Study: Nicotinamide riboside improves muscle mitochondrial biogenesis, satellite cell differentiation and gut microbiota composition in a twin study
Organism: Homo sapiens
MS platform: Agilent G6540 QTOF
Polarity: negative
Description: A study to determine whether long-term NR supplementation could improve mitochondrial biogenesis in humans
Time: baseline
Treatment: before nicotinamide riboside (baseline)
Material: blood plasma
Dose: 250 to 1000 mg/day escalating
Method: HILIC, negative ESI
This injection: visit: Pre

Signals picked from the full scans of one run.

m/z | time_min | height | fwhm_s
601.006 | 2.04 | 9.0e2 | 6
538.994 | 2.04 | 8.5e2 | 26
679.000 | 2.04 | 8.1e2 | 25
450.993 | 2.05 | 9.6e2 | 4
228.991 | 2.05 | 8.5e2 | 15
764.996 | 2.05 | 8.1e2 | 13
244.987 | 2.06 | 1.2e3 | 10
373.000 | 2.06 | 9.6e2 | 6
632.999 | 2.06 | 9.4e2 | 27
737.006 | 2.06 | 8.7e2 | 10
314.991 | 2.07 | 1.2e3 | 11
354.993 | 2.07 | 1.1e3 | 21
341.000 | 2.07 | 1.1e3 | 24
605.001 | 2.07 | 1.0e3 | 10
392.990 | 2.07 | 8.8e2 | 6
386.987 | 2.07 | 8.8e2 | 15
744.995 | 2.07 | 8.4e2 | 9
416.998 | 2.08 | 1.2e3 | 16
426.994 | 2.08 | 1.1e3 | 7
428.997 | 2.08 | 1.0e3 | 17
436.995 | 2.08 | 9.8e2 | 20
584.994 | 2.08 | 8.9e2 | 15
583.004 | 2.08 | 8.9e2 | 6
683.000 | 2.08 | 8.8e2 | 8
993.007 | 2.08 | 7.9e2 | 9
332.998 | 2.09 | 8.8e2 | 6
853.011 | 2.09 | 7.9e2 | 6
522.998 | 2.10 | 1.2e3 | 36
657.008 | 2.10 | 9.6e2 | 7
573.000 | 2.10 | 9.4e2 | 18
528.998 | 2.10 | 8.7e2 | 17
693.003 | 2.10 | 8.3e2 | 26
384.994 | 2.11 | 1.1e3 | 46
394.995 | 2.11 | 9.6e2 | 7
378.996 | 2.11 | 9.3e2 | 18
686.995 | 2.11 | 9.2e2 | 6
614.994 | 2.11 | 8.7e2 | 6
552.998 | 2.11 | 8.4e2 | 15
547.000 | 2.12 | 1.0e3 | 32
534.997 | 2.12 | 9.9e2 | 23
518.992 | 2.12 | 9.9e2 | 5
544.996 | 2.12 | 9.5e2 | 25
236.979 | 2.12 | 8.8e2 | 7
487.004 | 2.12 | 8.2e2 | 9
463.000 | 2.12 | 7.9e2 | 6
520.997 | 2.13 | 9.2e2 | 10
550.992 | 2.13 | 8.5e2 | 8
782.998 | 2.13 | 8.0e2 | 26
498.998 | 2.14 | 9.4e2 | 15
404.999 | 2.14 | 8.9e2 | 6
258.999 | 2.14 | 8.6e2 | 12
803.005 | 2.14 | 8.3e2 | 51
540.990 | 2.15 | 9.8e2 | 9
342.993 | 2.15 | 9.6e2 | 7
566.995 | 2.15 | 9.5e2 | 10
738.997 | 2.15 | 9.1e2 | 11
504.996 | 2.15 | 8.4e2 | 4
627.003 | 2.15 | 8.1e2 | 21
464.999 | 2.16 | 1.2e3 | 31
659.002 | 2.16 | 9.1e2 | 37
664.999 | 2.16 | 9.0e2 | 25
688.996 | 2.16 | 8.0e2 | 6
366.999 | 2.16 | 8.0e2 | 9
344.987 | 2.17 | 1.0e3 | 29
180.989 | 2.17 | 8.4e2 | 13
542.994 | 2.17 | 8.2e2 | 3
415.004 | 2.17 | 8.1e2 | 8
556.998 | 2.17 | 8.1e2 | 14
530.997 | 2.18 | 1.2e3 | 8
825.006 | 2.18 | 7.9e2 | 43
581.000 | 2.19 | 1.0e3 | 29
382.998 | 2.19 | 9.8e2 | 15
736.991 | 2.19 | 9.5e2 | 7
745.003 | 2.19 | 8.9e2 | 35
540.997 | 2.19 | 8.4e2 | 9
418.993 | 2.20 | 1.2e3 | 22
518.996 | 2.20 | 9.9e2 | 16
388.995 | 2.20 | 9.1e2 | 13
731.002 | 2.20 | 8.9e2 | 13
394.984 | 2.20 | 8.4e2 | 5
754.999 | 2.20 | 8.4e2 | 26
807.007 | 2.20 | 8.3e2 | 23
250.994 | 2.21 | 1.0e3 | 4
244.988 | 2.21 | 1.0e3 | 8
638.994 | 2.21 | 9.3e2 | 12
312.996 | 2.21 | 9.1e2 | 10
677.003 | 2.22 | 1.0e3 | 45
751.004 | 2.22 | 9.6e2 | 12
881.005 | 2.22 | 9.2e2 | 20
392.986 | 2.22 | 8.3e2 | 6
481.002 | 2.22 | 8.1e2 | 6
526.995 | 2.23 | 1.1e3 | 45
474.996 | 2.23 | 1.0e3 | 7
334.991 | 2.23 | 9.3e2 | 31
402.995 | 2.23 | 9.1e2 | 12
424.988 | 2.23 | 8.3e2 | 4
406.996 | 2.24 | 1.0e3 | 22
725.000 | 2.24 | 9.0e2 | 22
412.992 | 2.24 | 8.8e2 | 26
571.006 | 2.24 | 8.4e2 | 7
619.003 | 2.24 | 8.2e2 | 7
593.000 | 2.24 | 7.9e2 | 4
400.995 | 2.25 | 1.1e3 | 10
508.992 | 2.25 | 1.0e3 | 15
444.992 | 2.25 | 1.0e3 | 24
817.012 | 2.25 | 9.8e2 | 4
386.993 | 2.25 | 9.7e2 | 9
294.989 | 2.25 | 9.6e2 | 4
719.005 | 2.25 | 9.5e2 | 18
599.004 | 2.25 | 9.4e2 | 6
336.993 | 2.25 | 9.3e2 | 5
537.002 | 2.25 | 8.9e2 | 2
320.998 | 2.26 | 1.1e3 | 23
603.001 | 2.26 | 9.6e2 | 15
453.002 | 2.26 | 9.2e2 | 4
230.989 | 2.26 | 8.7e2 | 26
606.999 | 2.26 | 8.5e2 | 11
410.996 | 2.27 | 1.1e3 | 7
594.998 | 2.27 | 1.0e3 | 39
601.001 | 2.27 | 1.0e3 | 12
480.997 | 2.27 | 9.5e2 | 19
352.989 | 2.27 | 9.3e2 | 12
516.999 | 2.27 | 9.1e2 | 14
307.000 | 2.27 | 8.7e2 | 9
589.007 | 2.27 | 8.3e2 | 3
338.994 | 2.28 | 1.1e3 | 7
450.999 | 2.28 | 1.0e3 | 7
368.990 | 2.28 | 9.9e2 | 12
342.988 | 2.28 | 9.2e2 | 13
610.998 | 2.28 | 9.1e2 | 15
649.001 | 2.28 | 9.1e2 | 20
679.003 | 2.28 | 9.1e2 | 14
670.995 | 2.28 | 9.0e2 | 7
316.989 | 2.29 | 1.0e3 | 25
462.996 | 2.29 | 9.6e2 | 20
741.007 | 2.29 | 8.5e2 | 10
763.004 | 2.29 | 8.0e2 | 14
398.993 | 2.30 | 1.0e3 | 10
550.999 | 2.30 | 9.5e2 | 36
685.001 | 2.30 | 8.9e2 | 26
861.001 | 2.30 | 8.4e2 | 23
430.998 | 2.30 | 8.3e2 | 10
747.013 | 2.30 | 7.9e2 | 8
446.995 | 2.31 | 9.4e2 | 10
404.995 | 2.31 | 9.1e2 | 12
570.995 | 2.31 | 9.1e2 | 12
248.963 | 2.31 | 8.5e2 | 6
572.992 | 2.32 | 1.1e3 | 9
392.992 | 2.32 | 9.7e2 | 6
372.992 | 2.32 | 8.8e2 | 6
414.999 | 2.32 | 8.7e2 | 9
718.996 | 2.32 | 8.7e2 | 13
388.995 | 2.33 | 1.0e3 | 4
378.997 | 2.33 | 1.0e3 | 11
529.000 | 2.33 | 9.6e2 | 11
696.997 | 2.33 | 9.6e2 | 17
392.987 | 2.33 | 8.9e2 | 6
330.993 | 2.33 | 8.4e2 | 13
442.996 | 2.33 | 8.3e2 | 21
771.005 | 2.33 | 8.1e2 | 36
815.003 | 2.33 | 8.0e2 | 20
717.000 | 2.34 | 1.2e3 | 24
486.997 | 2.34 | 1.1e3 | 40
506.996 | 2.34 | 1.1e3 | 13
505.001 | 2.34 | 1.0e3 | 13
566.999 | 2.34 | 9.1e2 | 10
562.991 | 2.34 | 8.7e2 | 7
484.995 | 2.35 | 1.1e3 | 10
588.990 | 2.35 | 9.9e2 | 12
274.995 | 2.35 | 9.0e2 | 23
618.998 | 2.35 | 8.8e2 | 12
885.013 | 2.35 | 8.3e2 | 3
470.993 | 2.36 | 1.0e3 | 19
682.996 | 2.36 | 9.4e2 | 7
609.000 | 2.36 | 8.8e2 | 9
647.003 | 2.36 | 8.6e2 | 22
183.014 | 2.36 | 8.1e2 | 6
757.010 | 2.37 | 1.0e3 | 6
658.999 | 2.37 | 9.9e2 | 17
508.989 | 2.37 | 9.6e2 | 14
382.995 | 2.37 | 9.4e2 | 10
434.995 | 2.37 | 9.1e2 | 17
488.991 | 2.37 | 8.8e2 | 8
598.994 | 2.37 | 8.1e2 | 7
574.998 | 2.38 | 8.8e2 | 18
600.985 | 2.38 | 8.6e2 | 4
725.009 | 2.39 | 9.2e2 | 10
546.999 | 2.39 | 7.9e2 | 7
332.997 | 2.40 | 1.0e3 | 29
565.002 | 2.40 | 1.0e3 | 10
809.009 | 2.40 | 9.1e2 | 26
341.000 | 2.41 | 1.0e3 | 11
306.994 | 2.41 | 9.8e2 | 10
819.005 | 2.41 | 9.4e2 | 15
683.008 | 2.41 | 8.8e2 | 17
544.998 | 2.41 | 8.2e2 | 3
650.998 | 2.42 | 8.1e2 | 10
452.995 | 2.43 | 1.2e3 | 13
629.000 | 2.43 | 9.3e2 | 26
338.991 | 2.43 | 9.3e2 | 6
430.995 | 2.43 | 8.7e2 | 4
226.993 | 2.43 | 8.6e2 | 11
392.991 | 2.43 | 8.5e2 | 7
781.004 | 2.43 | 8.1e2 | 31
532.997 | 2.44 | 1.2e3 | 39
482.997 | 2.44 | 9.9e2 | 27
382.997 | 2.44 | 9.8e2 | 18
480.999 | 2.44 | 9.4e2 | 13
747.007 | 2.44 | 8.3e2 | 13
322.992 | 2.44 | 7.9e2 | 4
480.991 | 2.45 | 1.2e3 | 7
248.960 | 2.45 | 1.2e3 | 21
426.989 | 2.45 | 1.1e3 | 36
589.000 | 2.45 | 1.0e3 | 6
612.997 | 2.45 | 9.7e2 | 14
709.008 | 2.45 | 9.2e2 | 11
625.002 | 2.45 | 8.5e2 | 13
256.989 | 2.45 | 8.2e2 | 4
300.993 | 2.46 | 1.2e3 | 24
510.998 | 2.46 | 1.1e3 | 26
513.000 | 2.46 | 9.8e2 | 24
655.000 | 2.46 | 9.5e2 | 37
388.997 | 2.46 | 9.3e2 | 12
516.995 | 2.46 | 8.8e2 | 5
448.997 | 2.46 | 8.6e2 | 33
500.995 | 2.47 | 1.1e3 | 27
627.001 | 2.47 | 9.8e2 | 26
503.002 | 2.47 | 9.8e2 | 6
415.000 | 2.47 | 8.8e2 | 9
414.994 | 2.48 | 1.2e3 | 6
432.995 | 2.48 | 1.2e3 | 39
400.993 | 2.48 | 1.1e3 | 32
386.994 | 2.48 | 1.1e3 | 9
370.997 | 2.48 | 1.1e3 | 47
336.994 | 2.48 | 1.0e3 | 18
244.989 | 2.48 | 1.0e3 | 8
596.998 | 2.48 | 9.1e2 | 39
707.002 | 2.48 | 9.1e2 | 20
228.991 | 2.48 | 8.8e2 | 39
754.999 | 2.48 | 8.6e2 | 21
721.005 | 2.48 | 8.5e2 | 12
424.997 | 2.48 | 8.3e2 | 4
373.000 | 2.49 | 1.2e3 | 4
497.000 | 2.49 | 1.1e3 | 9
312.992 | 2.49 | 1.1e3 | 33
294.986 | 2.49 | 1.1e3 | 11
530.998 | 2.49 | 1.1e3 | 14
494.999 | 2.49 | 1.0e3 | 10
362.992 | 2.49 | 1.0e3 | 14
680.999 | 2.49 | 1.0e3 | 54
769.005 | 2.49 | 1.0e3 | 37
258.997 | 2.49 | 9.0e2 | 6
703.002 | 2.49 | 8.9e2 | 62
667.000 | 2.49 | 8.8e2 | 21
683.003 | 2.49 | 8.6e2 | 6
180.989 | 2.49 | 8.5e2 | 6
673.005 | 2.49 | 8.5e2 | 4
601.005 | 2.49 | 8.4e2 | 7
663.001 | 2.49 | 8.3e2 | 17
883.006 | 2.49 | 8.3e2 | 13
603.000 | 2.49 | 8.3e2 | 4
606.998 | 2.49 | 8.2e2 | 23
690.997 | 2.49 | 7.9e2 | 15
372.993 | 2.50 | 1.1e3 | 10
540.994 | 2.50 | 1.1e3 | 10
586.997 | 2.50 | 1.0e3 | 9
346.994 | 2.50 | 1.0e3 | 29
604.998 | 2.50 | 9.8e2 | 14
544.993 | 2.50 | 9.5e2 | 6
428.999 | 2.50 | 9.4e2 | 10
694.996 | 2.50 | 9.4e2 | 18
558.992 | 2.50 | 9.2e2 | 6
575.000 | 2.50 | 9.1e2 | 10
354.994 | 2.50 | 8.6e2 | 9
494.993 | 2.50 | 8.5e2 | 20
779.011 | 2.50 | 8.1e2 | 17
885.548 | 2.51 | 1.1e3 | 4
522.999 | 2.51 | 1.1e3 | 31
510.994 | 2.51 | 1.1e3 | 8
396.995 | 2.51 | 1.1e3 | 12
338.996 | 2.51 | 1.0e3 | 10
191.019 | 2.51 | 1.0e3 | 7
645.001 | 2.51 | 1.0e3 | 9
474.995 | 2.51 | 9.8e2 | 13
552.994 | 2.51 | 9.8e2 | 20
485.002 | 2.51 | 9.6e2 | 5
749.000 | 2.51 | 9.5e2 | 27
602.991 | 2.51 | 8.9e2 | 14
711.003 | 2.51 | 8.8e2 | 27
556.994 | 2.51 | 8.7e2 | 27
623.001 | 2.51 | 8.7e2 | 2
201.034 | 2.51 | 8.3e2 | 4
887.006 | 2.51 | 8.2e2 | 7
619.005 | 2.51 | 8.2e2 | 4
592.997 | 2.51 | 8.1e2 | 14
350.993 | 2.52 | 1.2e3 | 18
634.996 | 2.52 | 1.2e3 | 12
259.001 | 2.52 | 1.0e3 | 21
478.996 | 2.52 | 9.9e2 | 39
460.996 | 2.52 | 9.3e2 | 10
447.001 | 2.52 | 9.1e2 | 13
418.990 | 2.52 | 8.4e2 | 7
794.996 | 2.52 | 8.3e2 | 4
873.001 | 2.52 | 8.1e2 | 15
516.999 | 2.52 | 8.0e2 | 4
775.005 | 2.52 | 8.0e2 | 48
416.999 | 2.54 | 1.1e3 | 7
498.996 | 2.54 | 1.0e3 | 48
520.999 | 2.54 | 9.9e2 | 21
566.998 | 2.54 | 9.7e2 | 12
705.001 | 2.54 | 9.2e2 | 24
250.994 | 2.54 | 9.1e2 | 13
761.006 | 2.54 | 9.0e2 | 7
715.000 | 2.54 | 8.5e2 | 51
641.000 | 2.54 | 8.2e2 | 13
440.995 | 2.55 | 1.2e3 | 70
570.995 | 2.55 | 1.1e3 | 16
404.997 | 2.55 | 1.0e3 | 17
368.988 | 2.55 | 1.0e3 | 10
321.000 | 2.55 | 9.3e2 | 11
348.993 | 2.55 | 9.3e2 | 36
448.993 | 2.55 | 8.3e2 | 7
323.000 | 2.55 | 8.3e2 | 7
595.000 | 2.55 | 8.2e2 | 10
468.996 | 2.56 | 1.0e3 | 68
462.992 | 2.56 | 8.3e2 | 9
256.986 | 2.56 | 8.1e2 | 13
765.000 | 2.57 | 8.8e2 | 29
240.989 | 2.57 | 8.2e2 | 5
326.993 | 2.58 | 1.3e3 | 6
450.994 | 2.58 | 1.0e3 | 28
436.995 | 2.58 | 9.8e2 | 34
514.997 | 2.58 | 9.7e2 | 26
581.000 | 2.58 | 9.7e2 | 25
399.004 | 2.58 | 9.3e2 | 4
851.009 | 2.58 | 9.2e2 | 20
615.000 | 2.59 | 8.3e2 | 15
422.998 | 2.60 | 1.1e3 | 20
516.994 | 2.60 | 1.0e3 | 6
710.995 | 2.60 | 9.1e2 | 6
630.997 | 2.60 | 9.1e2 | 16
563.001 | 2.60 | 8.8e2 | 6
336.996 | 2.60 | 8.4e2 | 7
442.999 | 2.60 | 8.0e2 | 5
809.003 | 2.61 | 8.6e2 | 37
707.003 | 2.61 | 8.4e2 | 13
613.007 | 2.61 | 7.9e2 | 7
482.991 | 2.62 | 9.7e2 | 7
360.993 | 2.62 | 9.6e2 | 12
631.006 | 2.62 | 9.1e2 | 9
600.999 | 2.62 | 9.0e2 | 15
646.996 | 2.62 | 8.7e2 | 13
598.997 | 2.63 | 1.0e3 | 14
386.987 | 2.63 | 1.0e3 | 4
398.996 | 2.63 | 9.3e2 | 21
526.991 | 2.63 | 8.6e2 | 6
341.001 | 2.64 | 1.1e3 | 10
504.999 | 2.64 | 1.1e3 | 20
472.997 | 2.64 | 1.0e3 | 32
414.995 | 2.64 | 9.3e2 | 5
366.996 | 2.64 | 8.6e2 | 4
651.002 | 2.64 | 7.9e2 | 9
396.994 | 2.65 | 1.1e3 | 13
613.000 | 2.65 | 9.8e2 | 39
482.998 | 2.65 | 9.4e2 | 19
686.997 | 2.65 | 9.0e2 | 15
130.993 | 2.65 | 7.9e2 | 17
503.000 | 2.66 | 1.0e3 | 6
316.993 | 2.66 | 8.9e2 | 22
462.997 | 2.66 | 8.5e2 | 21
829.006 | 2.67 | 1.0e3 | 4
342.029 | 2.67 | 9.1e2 | 10
442.994 | 2.67 | 8.9e2 | 9
666.990 | 2.67 | 8.3e2 | 7
520.994 | 2.68 | 1.0e3 | 31
384.990 | 2.68 | 9.5e2 | 4
522.991 | 2.68 | 9.0e2 | 11
480.993 | 2.68 | 8.5e2 | 7
669.000 | 2.68 | 8.2e2 | 37
696.999 | 2.68 | 8.0e2 | 32
292.987 | 2.69 | 1.1e3 | 26
538.999 | 2.69 | 1.1e3 | 20
601.006 | 2.69 | 8.5e2 | 6
599.005 | 2.70 | 9.1e2 | 5
428.992 | 2.70 | 8.8e2 | 11
528.989 | 2.70 | 8.4e2 | 7
486.998 | 2.70 | 8.2e2 | 4
761.005 | 2.70 | 8.2e2 | 9
564.996 | 2.71 | 1.2e3 | 34
497.001 | 2.71 | 9.6e2 | 21
670.999 | 2.71 | 9.4e2 | 31
576.998 | 2.71 | 9.3e2 | 39
506.995 | 2.71 | 9.2e2 | 24
444.991 | 2.71 | 9.1e2 | 9
300.996 | 2.71 | 8.8e2 | 6
433.000 | 2.71 | 8.5e2 | 5
863.006 | 2.71 | 8.0e2 | 18
617.002 | 2.71 | 7.9e2 | 7
473.000 | 2.72 | 1.0e3 | 4
274.993 | 2.72 | 9.7e2 | 5
